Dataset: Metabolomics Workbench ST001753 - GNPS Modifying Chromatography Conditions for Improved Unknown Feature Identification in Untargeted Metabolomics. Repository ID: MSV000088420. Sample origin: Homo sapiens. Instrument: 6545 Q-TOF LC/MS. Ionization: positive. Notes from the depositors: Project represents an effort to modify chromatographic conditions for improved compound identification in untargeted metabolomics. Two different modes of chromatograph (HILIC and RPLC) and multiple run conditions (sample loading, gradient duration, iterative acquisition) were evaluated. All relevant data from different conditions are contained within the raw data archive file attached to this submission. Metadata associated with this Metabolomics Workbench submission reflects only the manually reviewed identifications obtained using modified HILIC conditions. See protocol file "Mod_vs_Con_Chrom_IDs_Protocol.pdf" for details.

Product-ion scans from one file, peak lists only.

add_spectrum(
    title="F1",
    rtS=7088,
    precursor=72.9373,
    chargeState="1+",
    masses=[41.0133, 41.0384, 42.0336, 43.0009, 43.0177, 43.0356, 44.0500, 45.0339, 45.3348, 46.0641, 55.0534, 55.9343, 56.0495, 57.0584, 72.9362],
    heights=[0.05, 0.31, 0.19, 0.04, 0.14, 0.07, 0.20, 0.51, 0.02, 0.05, 0.08, 0.55, 0.05, 0.06, 1.00]
)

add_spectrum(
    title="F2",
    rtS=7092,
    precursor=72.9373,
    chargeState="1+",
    masses=[41.0391, 42.0334, 44.0494, 44.0724, 45.0341, 45.0516, 45.0797, 46.0654, 55.9343, 56.0495, 72.9366],
    heights=[0.20, 0.20, 0.40, 0.02, 0.27, 0.21, 0.01, 0.09, 0.46, 0.14, 1.00]
)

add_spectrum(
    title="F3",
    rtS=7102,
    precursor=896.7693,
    masses=[46.0661, 109.1015, 226.9475, 263.2314, 265.2137, 278.2457, 337.2717, 339.2911, 597.4874, 598.4811, 599.5034, 601.5169, 655.5212, 742.7592, 871.5092, 879.7341, 880.7418, 896.7625],
    heights=[0.10, 0.09, 0.15, 0.12, 0.18, 0.09, 0.16, 0.15, 0.53, 0.08, 0.70, 0.65, 0.08, 0.08, 0.09, 0.41, 0.14, 1.00]
)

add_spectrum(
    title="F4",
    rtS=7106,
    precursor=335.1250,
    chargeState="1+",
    masses=[71.0842, 135.0806, 164.9217, 189.0137, 190.1157, 272.8711, 275.0927, 285.0449, 289.7849, 317.1497, 335.1243],
    heights=[0.28, 0.04, 0.12, 0.13, 0.18, 0.13, 0.07, 0.12, 0.14, 0.14, 1.00]
)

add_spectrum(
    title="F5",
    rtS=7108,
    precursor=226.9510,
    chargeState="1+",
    masses=[90.9764, 128.1402, 137.0083, 167.0158, 168.8610, 170.8664, 171.8547],
    heights=[1.00, 0.04, 0.14, 0.14, 0.03, 0.09, 0.06]
)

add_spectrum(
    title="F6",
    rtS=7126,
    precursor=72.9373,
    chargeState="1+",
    masses=[42.0347, 42.3603, 43.0178, 44.0495, 45.0339, 55.9346, 72.9374],
    heights=[0.08, 0.04, 0.24, 0.04, 0.78, 1.00, 0.74]
)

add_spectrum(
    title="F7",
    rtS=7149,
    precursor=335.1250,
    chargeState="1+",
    masses=[45.0318, 65.0391, 145.0975, 229.9825, 254.8986, 254.9816, 258.9786, 259.0398, 259.9899, 271.1617, 271.1973, 271.7986, 275.0412, 293.0232, 293.1331, 335.1220],
    heights=[0.04, 0.12, 0.09, 0.19, 0.08, 0.03, 0.07, 0.11, 0.02, 0.17, 0.01, 0.06, 0.02, 0.02, 0.04, 1.00]
)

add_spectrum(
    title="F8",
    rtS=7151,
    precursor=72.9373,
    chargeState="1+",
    masses=[43.0197, 44.0499, 44.1608, 45.0342, 55.9346, 72.9369],
    heights=[0.12, 0.11, 0.02, 0.30, 0.78, 1.00]
)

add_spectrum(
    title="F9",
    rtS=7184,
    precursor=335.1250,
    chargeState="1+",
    masses=[46.0653, 62.9808, 106.9647, 113.8765, 164.9268, 164.9877, 222.1341, 231.0908, 243.1708, 247.1695, 258.9810, 289.0047, 303.2031, 303.8504, 335.1248],
    heights=[0.26, 0.23, 0.10, 0.01, 0.33, 0.02, 0.02, 0.09, 0.04, 0.16, 0.25, 0.02, 0.14, 0.06, 1.00]
)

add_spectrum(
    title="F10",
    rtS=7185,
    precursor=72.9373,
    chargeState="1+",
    masses=[41.0386, 43.0179, 43.9029, 44.0501, 44.2364, 44.9968, 45.0332, 55.9345, 56.0496, 59.0691, 72.9372],
    heights=[0.10, 0.13, 0.02, 0.42, 0.01, 0.12, 0.61, 0.72, 0.27, 0.07, 1.00]
)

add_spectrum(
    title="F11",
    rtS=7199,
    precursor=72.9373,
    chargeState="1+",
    masses=[42.0355, 43.0175, 44.3879, 45.0348, 55.9351, 55.9625, 71.0663, 72.9371],
    heights=[0.06, 0.07, 0.01, 0.48, 0.69, 0.02, 0.02, 1.00]
)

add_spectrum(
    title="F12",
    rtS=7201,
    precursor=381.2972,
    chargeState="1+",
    masses=[46.0666, 88.9770, 90.9779, 97.0973, 123.1126, 146.9096, 151.1449, 158.9647, 176.9256, 244.9674, 245.1493, 268.9275, 313.2491, 321.2109, 333.0882, 349.2271, 377.7175, 381.2971],
    heights=[0.11, 0.13, 0.04, 0.02, 0.04, 0.07, 0.03, 0.05, 0.07, 0.11, 0.14, 0.03, 0.10, 0.02, 0.06, 0.07, 0.10, 1.00]
)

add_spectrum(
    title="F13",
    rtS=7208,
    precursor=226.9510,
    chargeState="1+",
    masses=[67.0516, 72.9366, 83.0843, 90.9768, 127.8855, 137.0057, 150.8675, 152.0147, 167.0155, 167.1793, 171.0894, 197.0271],
    heights=[0.03, 0.06, 0.07, 1.00, 0.05, 0.16, 0.03, 0.08, 0.14, 0.06, 0.05, 0.09]
)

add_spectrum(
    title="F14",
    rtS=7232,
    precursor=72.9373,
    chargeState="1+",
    masses=[41.0376, 42.0341, 42.9994, 43.0178, 44.0501, 45.0344, 55.9346, 55.9629, 58.0662, 72.9370],
    heights=[0.05, 0.49, 0.15, 0.20, 0.37, 0.62, 0.90, 0.02, 0.22, 1.00]
)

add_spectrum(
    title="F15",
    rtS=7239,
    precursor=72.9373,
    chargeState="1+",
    masses=[41.0376, 42.9983, 43.0169, 45.0340, 46.0667, 46.0896, 55.9341, 57.0550, 57.6344, 58.0236, 58.0410, 70.7515, 72.9369],
    heights=[0.04, 0.10, 0.27, 0.60, 0.37, 0.02, 0.94, 0.02, 0.06, 0.30, 0.27, 0.23, 1.00]
)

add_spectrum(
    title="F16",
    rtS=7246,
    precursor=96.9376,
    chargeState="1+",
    masses=[42.0412, 54.9353, 55.9444, 65.0365, 69.0436, 69.0637, 71.0121, 79.0527, 79.0860],
    heights=[0.70, 0.48, 0.92, 0.46, 0.95, 0.09, 0.19, 1.00, 0.04]
)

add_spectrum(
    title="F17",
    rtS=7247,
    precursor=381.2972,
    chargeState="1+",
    masses=[45.0338, 45.0581, 46.0639, 64.9774, 71.0481, 83.0843, 90.9758, 208.1187, 295.0109, 349.2270, 350.0845, 381.2952],
    heights=[0.38, 0.03, 0.19, 0.30, 0.26, 0.28, 0.05, 0.05, 0.06, 0.14, 0.09, 1.00]
)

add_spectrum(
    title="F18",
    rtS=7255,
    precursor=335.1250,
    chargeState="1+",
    masses=[64.9775, 67.9742, 87.9308, 88.9773, 213.0532, 228.9787, 229.0288, 247.1243, 249.1768, 335.1249],
    heights=[0.04, 0.05, 0.08, 0.04, 0.11, 0.22, 0.01, 0.03, 0.09, 1.00]
)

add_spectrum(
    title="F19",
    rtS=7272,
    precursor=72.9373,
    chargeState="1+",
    masses=[41.0393, 41.3412, 42.9985, 43.0187, 44.0494, 45.0338, 45.0459, 45.0729, 55.9346, 55.9607, 56.0534, 71.0714, 72.9370],
    heights=[0.08, 0.03, 0.02, 0.08, 0.22, 0.36, 0.12, 0.01, 0.32, 0.01, 0.01, 0.03, 1.00]
)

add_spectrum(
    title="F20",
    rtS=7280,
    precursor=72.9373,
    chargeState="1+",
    masses=[42.0346, 43.0181, 44.0136, 44.0498, 44.2142, 45.0338, 55.9344, 55.9686, 58.0661, 70.0653, 72.9366],
    heights=[0.32, 0.14, 0.24, 0.84, 0.03, 0.39, 1.00, 0.07, 0.07, 0.13, 0.49]
)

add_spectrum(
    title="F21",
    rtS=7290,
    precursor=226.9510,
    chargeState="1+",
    masses=[70.9409, 74.9705, 90.9767, 137.0076, 150.8638, 151.0063, 167.0180, 183.1156, 197.0310],
    heights=[0.05, 0.09, 1.00, 0.13, 0.04, 0.10, 0.08, 0.04, 0.09]
)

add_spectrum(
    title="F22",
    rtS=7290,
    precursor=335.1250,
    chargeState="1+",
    masses=[88.9758, 90.9768, 91.0539, 140.0720, 171.0974, 202.8113, 206.1130, 258.9886, 284.8154, 289.1869, 290.0751, 303.2286, 335.1299],
    heights=[0.14, 0.04, 0.11, 0.41, 0.13, 0.02, 0.02, 0.17, 0.02, 0.06, 0.10, 0.03, 1.00]
)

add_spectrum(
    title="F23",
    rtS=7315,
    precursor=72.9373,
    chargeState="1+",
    masses=[41.0385, 43.0173, 44.0499, 45.0334, 45.3583, 55.9339, 57.0564, 72.9371],
    heights=[0.15, 0.08, 0.35, 0.24, 0.02, 0.72, 0.08, 1.00]
)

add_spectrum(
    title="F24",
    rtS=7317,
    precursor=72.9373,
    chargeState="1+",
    masses=[42.0341, 43.0179, 43.4914, 44.0131, 44.0497, 45.0337, 55.0538, 55.9344, 57.0550, 72.9365],
    heights=[0.04, 0.25, 0.05, 0.19, 0.26, 0.91, 0.14, 0.73, 0.04, 1.00]
)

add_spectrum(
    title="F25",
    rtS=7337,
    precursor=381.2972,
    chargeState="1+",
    masses=[64.9760, 89.0600, 245.9816, 268.9103, 269.1492, 269.1843, 335.2715, 336.2093],
    heights=[0.50, 1.00, 0.08, 0.15, 0.64, 0.06, 0.53, 0.20]
)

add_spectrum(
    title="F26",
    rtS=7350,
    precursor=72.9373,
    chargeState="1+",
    masses=[41.0388, 43.0183, 43.0375, 44.0499, 44.9974, 45.0332, 55.9345, 57.0510, 72.9374],
    heights=[0.25, 0.43, 0.12, 0.47, 0.25, 0.16, 0.77, 0.16, 1.00]
)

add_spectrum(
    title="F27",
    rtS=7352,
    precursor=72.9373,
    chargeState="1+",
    masses=[42.0335, 42.3838, 43.0178, 43.0533, 44.0490, 44.1394, 45.0335, 45.0525, 45.2203, 55.9346, 56.0483, 56.2063, 57.0576, 72.9374],
    heights=[0.33, 0.03, 0.31, 0.04, 1.00, 0.02, 0.53, 0.37, 0.02, 0.74, 0.04, 0.05, 0.19, 0.86]
)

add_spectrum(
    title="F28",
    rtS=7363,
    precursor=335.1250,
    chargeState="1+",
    masses=[45.0324, 69.0698, 91.0527, 135.0030, 155.9815, 157.0248, 191.0003, 228.9823, 279.0631, 335.1226],
    heights=[0.13, 0.12, 0.09, 0.18, 0.03, 0.05, 0.06, 0.07, 0.11, 1.00]
)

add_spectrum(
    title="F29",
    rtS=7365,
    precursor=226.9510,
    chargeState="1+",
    masses=[59.0479, 83.0475, 90.9766, 113.9377, 127.9584, 137.0046, 167.0183, 197.0259],
    heights=[0.03, 0.04, 1.00, 0.09, 0.02, 0.06, 0.13, 0.12]
)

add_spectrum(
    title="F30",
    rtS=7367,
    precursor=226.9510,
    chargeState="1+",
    masses=[61.0400, 73.0401, 90.9765, 101.0781, 111.1141, 125.0251, 139.8648, 160.9718, 167.0137, 182.1883, 184.2036],
    heights=[0.06, 0.12, 1.00, 0.11, 0.02, 0.06, 0.09, 0.02, 0.03, 0.05, 0.08]
)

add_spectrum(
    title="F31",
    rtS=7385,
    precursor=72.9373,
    masses=[41.0388, 43.0357, 44.0493, 45.0337, 45.0527, 52.9534, 52.9769, 52.9952, 55.9344, 56.0694, 72.9372],
    heights=[0.27, 0.08, 0.26, 0.67, 0.15, 0.25, 0.08, 0.03, 1.00, 0.04, 0.97]
)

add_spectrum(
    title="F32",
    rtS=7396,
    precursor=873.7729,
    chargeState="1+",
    masses=[263.2332, 313.2751, 573.4884, 574.4869, 575.4987, 576.4466, 576.5028, 577.5121, 577.5618, 599.5063, 600.5046, 601.5226, 602.5167, 602.8628, 838.7421, 856.7468, 857.7252, 873.7706],
    heights=[0.15, 0.06, 0.10, 0.15, 0.34, 0.08, 1.00, 0.06, 0.07, 0.19, 0.32, 0.09, 0.08, 0.07, 0.08, 0.18, 0.06, 0.87]
)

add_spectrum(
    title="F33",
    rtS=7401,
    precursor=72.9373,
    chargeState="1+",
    masses=[41.0393, 42.0326, 42.9993, 44.0492, 45.0344, 45.0610, 55.9346, 71.0649, 72.9370],
    heights=[0.33, 0.04, 0.17, 0.04, 0.73, 0.02, 1.00, 0.06, 0.62]
)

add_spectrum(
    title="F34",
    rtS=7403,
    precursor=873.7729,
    masses=[67.0541, 97.0996, 139.1099, 262.2271, 574.4892, 575.5007, 576.5056, 577.5056, 599.4556, 599.5003, 600.5063, 601.5140, 602.5128, 603.5142, 856.7394, 857.7427, 861.2806, 873.7729],
    heights=[0.07, 0.07, 0.05, 0.05, 0.22, 0.29, 1.00, 0.07, 0.04, 0.18, 0.53, 0.10, 0.08, 0.06, 0.29, 0.10, 0.06, 0.80]
)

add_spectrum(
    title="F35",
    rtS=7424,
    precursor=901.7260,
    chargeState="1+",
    masses=[46.0652, 47.0679, 106.9640, 621.4944, 765.1226, 901.7255],
    heights=[0.12, 0.01, 0.01, 0.01, 0.01, 1.00]
)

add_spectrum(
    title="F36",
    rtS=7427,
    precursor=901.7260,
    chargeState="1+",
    masses=[46.0657, 47.0683, 621.4745, 623.4894, 765.9396, 901.7240],
    heights=[0.12, 0.01, 0.01, 0.01, 0.01, 1.00]
)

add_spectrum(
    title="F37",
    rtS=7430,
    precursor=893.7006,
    masses=[825.6805, 825.7311, 893.6990],
    heights=[0.01, 0.01, 1.00]
)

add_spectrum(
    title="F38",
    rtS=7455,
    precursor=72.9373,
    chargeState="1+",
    masses=[41.0384, 42.0345, 43.0179, 44.0499, 44.0750, 44.9971, 45.0337, 54.9459, 55.9349, 57.0331, 57.0559, 70.0656, 72.9368],
    heights=[0.09, 0.31, 0.11, 1.00, 0.03, 0.05, 0.36, 0.08, 0.57, 0.03, 0.05, 0.15, 0.29]
)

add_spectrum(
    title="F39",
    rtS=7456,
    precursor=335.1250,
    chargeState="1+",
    masses=[76.9974, 90.9742, 102.0909, 167.1393, 198.9526, 247.8681, 254.8604, 258.9896, 269.9711, 290.7930, 335.1259],
    heights=[0.01, 0.15, 0.18, 0.05, 0.06, 0.13, 0.02, 0.02, 0.04, 0.03, 1.00]
)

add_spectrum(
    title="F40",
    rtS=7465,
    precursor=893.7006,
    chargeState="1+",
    masses=[270.9737, 362.9185, 417.8070, 550.8472, 553.8572, 615.4955, 627.8505, 732.3387, 734.8914, 794.0459, 799.6788, 827.0466, 829.6319, 893.6973],
    heights=[0.01, 0.03, 0.02, 0.01, 0.03, 0.01, 0.01, 0.01, 0.02, 0.01, 0.01, 0.01, 0.01, 1.00]
)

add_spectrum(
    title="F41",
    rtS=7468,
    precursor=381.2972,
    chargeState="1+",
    masses=[43.0551, 46.0637, 121.0595, 171.1731, 173.0939, 176.9172, 184.8873, 188.9276, 197.0372, 210.8783, 222.1874, 245.0026, 257.8160, 293.0199, 321.1231, 337.2489, 351.0737, 381.2962],
    heights=[0.58, 0.09, 0.07, 0.16, 0.38, 0.35, 0.13, 0.09, 0.30, 0.06, 0.18, 0.19, 0.26, 0.19, 0.14, 0.06, 0.09, 1.00]
)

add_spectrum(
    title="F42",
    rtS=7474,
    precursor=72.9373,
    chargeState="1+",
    masses=[41.0383, 42.0336, 43.0176, 43.0542, 44.0136, 44.0244, 44.0500, 45.0174, 45.0339, 55.9341, 56.0488, 57.0565, 70.0660, 72.9368],
    heights=[0.18, 0.22, 0.16, 0.08, 0.20, 0.13, 1.00, 0.26, 0.65, 0.44, 0.11, 0.21, 0.06, 0.33]
)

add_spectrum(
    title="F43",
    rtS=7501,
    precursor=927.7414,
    masses=[91.0535, 100.1110, 117.0722, 154.8839, 200.9434, 227.7460, 227.9474, 519.3207, 583.0495, 597.2628, 598.2170, 649.5132, 744.8162, 813.7115, 853.6628, 853.7123, 921.6720, 927.7387],
    heights=[0.04, 0.15, 0.04, 0.01, 0.01, 0.01, 0.03, 0.04, 0.03, 0.01, 0.02, 0.01, 0.01, 0.01, 0.01, 0.01, 0.01, 1.00]
)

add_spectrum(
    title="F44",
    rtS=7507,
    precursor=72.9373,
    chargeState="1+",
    masses=[41.0385, 43.0179, 43.0548, 44.0119, 44.0491, 45.0337, 45.1852, 46.0644, 55.9346, 57.0560, 58.0228, 58.0412, 72.9370],
    heights=[0.10, 0.15, 0.18, 0.07, 0.12, 0.38, 0.02, 0.07, 0.59, 0.03, 0.09, 0.04, 1.00]
)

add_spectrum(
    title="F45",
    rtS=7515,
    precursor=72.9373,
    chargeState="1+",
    masses=[44.0126, 44.0494, 44.1801, 45.0342, 45.2441, 55.9343, 56.0495, 56.4263, 72.9366],
    heights=[0.09, 0.19, 0.03, 0.19, 0.02, 0.48, 0.07, 0.01, 1.00]
)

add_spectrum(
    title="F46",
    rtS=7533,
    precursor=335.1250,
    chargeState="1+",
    masses=[64.9749, 71.0829, 91.0536, 91.0927, 100.1174, 154.9879, 191.0673, 198.9776, 199.0501, 219.0600, 219.1042, 219.1707, 235.2607, 263.1589, 273.7858, 335.1243],
    heights=[0.08, 0.02, 0.24, 0.01, 0.01, 0.09, 0.11, 0.24, 0.01, 0.13, 0.01, 0.04, 0.01, 0.02, 0.09, 1.00]
)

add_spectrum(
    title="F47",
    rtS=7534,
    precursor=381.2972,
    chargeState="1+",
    masses=[42.9188, 43.0171, 157.1155, 244.2081, 244.2352, 309.2209, 331.3426, 339.3761, 345.2561, 345.3234, 350.2406, 381.2966],
    heights=[0.02, 0.09, 0.07, 0.05, 0.01, 0.07, 0.05, 0.09, 0.29, 0.02, 0.11, 1.00]
)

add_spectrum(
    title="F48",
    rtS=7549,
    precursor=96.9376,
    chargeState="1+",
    masses=[40.0261, 43.0181, 55.0550, 55.9452, 56.0486, 68.9809, 81.0571],
    heights=[0.30, 0.47, 1.00, 0.81, 0.04, 0.18, 0.14]
)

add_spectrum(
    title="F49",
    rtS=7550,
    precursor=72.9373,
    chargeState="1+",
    masses=[41.0380, 42.0334, 43.0180, 43.0543, 44.0132, 44.0507, 44.1267, 45.0344, 46.0653, 55.0540, 55.9342, 72.9373],
    heights=[0.06, 0.10, 0.20, 0.11, 0.08, 0.15, 0.03, 0.58, 0.04, 0.09, 0.36, 1.00]
)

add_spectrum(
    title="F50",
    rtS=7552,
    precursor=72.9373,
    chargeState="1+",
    masses=[43.0178, 44.0497, 45.0339, 55.0557, 55.9341, 56.0484, 72.9363],
    heights=[0.06, 0.08, 0.51, 0.11, 0.40, 0.14, 1.00]
)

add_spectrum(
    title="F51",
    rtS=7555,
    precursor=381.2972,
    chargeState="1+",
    masses=[73.0367, 90.9725, 100.1115, 226.8030, 227.0817, 235.7732, 235.9105, 259.0697, 304.0660, 349.3424, 381.2928],
    heights=[0.08, 0.11, 0.18, 0.05, 0.14, 0.06, 0.08, 0.39, 0.15, 0.05, 1.00]
)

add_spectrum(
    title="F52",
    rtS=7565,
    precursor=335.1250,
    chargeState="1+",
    masses=[64.9752, 79.0554, 91.0536, 153.0454, 193.0825, 200.9317, 200.9592, 237.9966, 238.0413, 245.0895, 275.1738, 289.1397, 290.9638, 293.1151, 303.2271, 303.8633, 317.1477, 335.1236],
    heights=[0.16, 0.02, 0.17, 0.23, 0.34, 0.10, 0.13, 0.33, 0.03, 0.03, 0.02, 0.08, 0.03, 0.05, 0.08, 0.02, 0.06, 1.00]
)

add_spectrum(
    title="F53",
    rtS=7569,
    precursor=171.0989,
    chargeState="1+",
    masses=[67.0566, 71.0592, 88.9770, 93.9736, 94.9749, 95.0030, 97.9376, 98.9591, 109.9660],
    heights=[0.08, 0.43, 0.13, 0.55, 0.57, 0.03, 1.00, 0.37, 0.35]
)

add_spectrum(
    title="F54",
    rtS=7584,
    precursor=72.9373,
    masses=[41.0386, 42.4091, 43.0183, 43.0454, 43.3116, 44.0499, 45.0339, 55.9339, 72.9371],
    heights=[0.49, 0.08, 0.52, 0.01, 0.01, 0.31, 0.58, 0.60, 1.00]
)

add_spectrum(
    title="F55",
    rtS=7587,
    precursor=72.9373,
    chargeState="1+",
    masses=[41.0378, 41.4176, 43.0170, 44.0499, 45.0336, 55.9349, 72.9374],
    heights=[0.04, 0.05, 0.09, 0.25, 0.30, 0.93, 1.00]
)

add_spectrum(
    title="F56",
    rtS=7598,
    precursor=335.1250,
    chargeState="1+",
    masses=[64.9781, 76.9957, 90.9766, 154.9870, 198.9738, 226.8868, 271.2030, 317.2052, 335.1253],
    heights=[0.24, 0.21, 0.07, 0.08, 0.19, 0.08, 0.05, 0.02, 1.00]
)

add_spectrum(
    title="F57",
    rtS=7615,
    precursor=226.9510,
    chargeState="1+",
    masses=[90.9769, 101.0696, 137.0075, 167.0154, 170.8647, 196.8139, 199.0936],
    heights=[1.00, 0.02, 0.03, 0.12, 0.05, 0.13, 0.03]
)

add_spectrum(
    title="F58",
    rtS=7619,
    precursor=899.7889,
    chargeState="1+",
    masses=[111.1156, 123.1141, 136.1139, 261.2165, 264.2414, 265.2534, 378.3008, 599.5047, 600.5016, 601.5154, 602.5175, 603.5288, 686.5639, 731.7695, 798.2239, 804.5565, 882.7527, 899.7865],
    heights=[0.10, 0.05, 0.05, 0.09, 0.07, 0.11, 0.07, 0.35, 0.60, 0.36, 0.77, 0.07, 0.06, 0.07, 0.05, 0.08, 0.21, 1.00]
)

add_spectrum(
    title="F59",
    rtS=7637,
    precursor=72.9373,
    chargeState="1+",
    masses=[42.0343, 43.0173, 43.2565, 44.0496, 45.0334, 45.0528, 55.9337, 58.0602, 72.9362],
    heights=[0.10, 0.35, 0.03, 0.36, 0.73, 0.20, 0.85, 0.08, 1.00]
)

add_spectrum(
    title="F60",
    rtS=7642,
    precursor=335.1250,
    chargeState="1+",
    masses=[46.0673, 64.9758, 104.0705, 117.9594, 198.9225, 199.8020, 226.9546, 231.0448, 234.0290, 256.8666, 275.1251, 281.0308, 290.2855, 304.2264, 335.1223],
    heights=[0.61, 0.06, 0.15, 0.20, 0.04, 0.22, 0.11, 0.13, 0.06, 0.20, 0.04, 0.07, 0.13, 0.17, 1.00]
)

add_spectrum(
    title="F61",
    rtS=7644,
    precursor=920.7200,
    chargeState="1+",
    masses=[226.9515, 370.2647, 648.9684, 661.3008, 720.6721, 755.4818, 800.8285, 852.7161, 873.2335, 920.7177],
    heights=[0.04, 0.01, 0.02, 0.01, 0.01, 0.01, 0.01, 0.01, 0.03, 1.00]
)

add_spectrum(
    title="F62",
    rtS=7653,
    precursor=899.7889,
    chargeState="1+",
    masses=[125.1304, 262.2252, 263.2342, 318.2460, 337.2685, 394.2718, 482.8554, 599.5059, 600.5049, 601.5150, 602.5226, 603.5269, 688.6202, 748.6463, 832.5057, 882.7586, 883.7531, 899.7862],
    heights=[0.10, 0.12, 0.13, 0.13, 0.10, 0.11, 0.14, 0.31, 0.71, 0.74, 1.00, 0.15, 0.09, 0.13, 0.10, 0.48, 0.12, 0.94]
)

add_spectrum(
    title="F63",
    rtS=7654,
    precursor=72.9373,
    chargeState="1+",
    masses=[41.0390, 43.0011, 43.0175, 44.0490, 44.9978, 45.0345, 45.0663, 55.0174, 55.9348, 57.0574, 70.0647, 70.1000, 72.9375],
    heights=[0.12, 0.03, 0.07, 0.07, 0.15, 0.74, 0.02, 0.05, 0.50, 0.08, 0.15, 0.02, 1.00]
)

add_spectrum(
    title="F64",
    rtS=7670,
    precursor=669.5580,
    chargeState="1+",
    masses=[133.0838, 135.1162, 135.1611, 218.2390, 301.2114, 437.1840, 465.7874, 549.1747, 551.8510, 606.8426, 633.0276, 666.2914, 669.5555],
    heights=[0.03, 0.06, 0.01, 0.02, 0.23, 0.01, 0.01, 0.01, 0.01, 0.03, 0.01, 0.02, 1.00]
)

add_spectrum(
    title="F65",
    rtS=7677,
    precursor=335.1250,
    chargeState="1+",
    masses=[46.0640, 64.9777, 91.0541, 145.0847, 159.1140, 160.8605, 165.0509, 198.9780, 228.7974, 261.3092, 289.0038, 303.1417, 304.1322, 317.2075, 335.1269],
    heights=[0.10, 0.18, 0.17, 0.05, 0.07, 0.09, 0.25, 0.14, 0.04, 0.05, 0.04, 0.19, 0.02, 0.10, 1.00]
)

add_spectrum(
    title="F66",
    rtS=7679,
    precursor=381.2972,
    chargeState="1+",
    masses=[90.9764, 117.0914, 275.1563, 290.8332, 309.1601, 321.1264, 381.2965],
    heights=[0.29, 0.16, 0.04, 0.03, 0.02, 0.08, 1.00]
)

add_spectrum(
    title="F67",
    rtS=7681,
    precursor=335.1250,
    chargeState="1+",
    masses=[160.9749, 180.8849, 183.1134, 203.0325, 228.9919, 258.9842, 289.1284, 303.2270, 335.1260],
    heights=[0.07, 0.10, 0.09, 0.13, 0.10, 0.05, 0.13, 0.05, 1.00]
)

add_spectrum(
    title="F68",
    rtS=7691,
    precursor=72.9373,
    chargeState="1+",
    masses=[42.0337, 43.0370, 44.0494, 45.0339, 45.0526, 55.9344, 57.0572, 58.0657, 72.9371],
    heights=[0.33, 0.07, 1.00, 0.46, 0.08, 0.60, 0.10, 0.09, 0.67]
)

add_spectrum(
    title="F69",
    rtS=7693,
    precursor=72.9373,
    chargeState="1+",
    masses=[41.0388, 42.0333, 42.9988, 43.0170, 44.0500, 45.0334, 45.3535, 45.3797, 55.0550, 55.9350, 56.0490, 57.0561, 70.0632, 72.9372],
    heights=[0.14, 0.27, 0.02, 0.06, 0.64, 0.51, 0.07, 0.06, 0.14, 0.59, 0.03, 0.17, 0.02, 1.00]
)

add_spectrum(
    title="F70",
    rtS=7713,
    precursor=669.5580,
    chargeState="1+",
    masses=[45.0345, 64.9753, 97.0655, 117.0907, 200.9470, 301.2101, 320.8884, 459.8419, 528.6921, 555.3615, 556.9442, 575.3442, 601.0178, 602.0752, 620.6696, 664.1978, 669.5567],
    heights=[0.06, 0.04, 0.04, 0.07, 0.03, 0.13, 0.01, 0.02, 0.02, 0.01, 0.02, 0.03, 0.01, 0.02, 0.01, 0.01, 1.00]
)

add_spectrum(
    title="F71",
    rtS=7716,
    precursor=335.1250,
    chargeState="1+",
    masses=[91.0521, 137.0748, 149.0527, 154.9900, 162.9895, 167.0635, 214.9160, 219.1771, 246.8781, 272.1180, 289.0042, 303.1117, 317.1785, 335.1249],
    heights=[0.03, 0.09, 0.04, 0.14, 0.17, 0.08, 0.06, 0.07, 0.06, 0.05, 0.10, 0.02, 0.12, 1.00]
)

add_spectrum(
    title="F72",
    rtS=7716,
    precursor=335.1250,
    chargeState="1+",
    masses=[83.0847, 89.0606, 109.0990, 228.7907, 228.8181, 230.8627, 230.8949, 267.0886, 303.0893, 303.2307, 317.2075, 335.1234],
    heights=[0.05, 0.07, 0.15, 0.08, 0.01, 0.11, 0.02, 0.08, 0.03, 0.06, 0.05, 1.00]
)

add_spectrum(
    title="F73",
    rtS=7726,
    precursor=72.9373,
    masses=[41.0382, 42.0345, 43.0191, 44.0131, 44.0502, 45.0342, 55.9346, 57.0317, 70.0666, 72.9368],
    heights=[0.22, 0.03, 0.19, 0.12, 0.20, 0.37, 0.90, 0.06, 0.16, 1.00]
)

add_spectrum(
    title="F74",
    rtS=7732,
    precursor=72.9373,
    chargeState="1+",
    masses=[43.0177, 43.0401, 44.0502, 45.0340, 45.0455, 55.9343, 58.0421, 72.9370],
    heights=[0.20, 0.08, 0.47, 1.00, 0.27, 0.85, 0.15, 1.00]
)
